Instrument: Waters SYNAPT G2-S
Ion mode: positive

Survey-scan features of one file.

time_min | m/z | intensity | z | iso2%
9.81 | 449.203 | 4.4e2 | - | -
9.81 | 455.276 | 4.1e2 | - | -
9.81 | 368.428 | 3.7e2 | - | -
9.81 | 621.272 | 3.5e2 | - | -
9.81 | 277.105 | 3.3e2 | - | -
9.81 | 394.933 | 3.2e2 | - | -
9.81 | 307.186 | 3.0e2 | - | -
9.89 | 261.131 | 1.2e3 | - | -
9.89 | 148.113 | 9.7e2 | - | -
9.89 | 174.083 | 7.7e2 | - | -
9.89 | 320.864 | 6.7e2 | - | -
9.89 | 353.266 | 6.4e2 | - | -
9.89 | 232.811 | 4.7e2 | - | -
9.89 | 114.092 | 4.2e2 | - | -
9.89 | 240.003 | 3.9e2 | - | -
9.89 | 489.194 | 3.2e2 | - | -
9.89 | 377.208 | 3.1e2 | - | -
9.89 | 561.368 | 2.8e2 | - | -
9.89 | 251.124 | 2.4e2 | - | -
9.95 | 545.400 | 1.2e3 | - | -
9.95 | 230.248 | 1.2e3 | - | -
9.95 | 258.279 | 6.6e2 | - | -
9.95 | 303.105 | 5.6e2 | - | -
9.95 | 677.484 | 5.5e2 | - | -
9.95 | 382.315 | 5.4e2 | - | -
9.95 | 349.272 | 5.0e2 | - | -
9.95 | 501.371 | 4.4e2 | - | -
9.95 | 472.813 | 4.0e2 | - | -
9.95 | 300.789 | 4.0e2 | - | -
9.95 | 350.254 | 3.8e2 | - | -
9.95 | 269.136 | 2.9e2 | - | -
10.01 | 473.307 | 9.9e2 | - | -
10.01 | 252.876 | 9.7e2 | - | -
10.01 | 216.837 | 9.6e2 | - | -
10.01 | 268.850 | 8.2e2 | - | -
10.01 | 333.152 | 5.5e2 | - | -
10.01 | 339.251 | 4.9e2 | - | -
10.01 | 705.528 | 4.8e2 | - | -
10.01 | 259.152 | 4.4e2 | - | -
10.01 | 221.076 | 3.7e2 | - | -
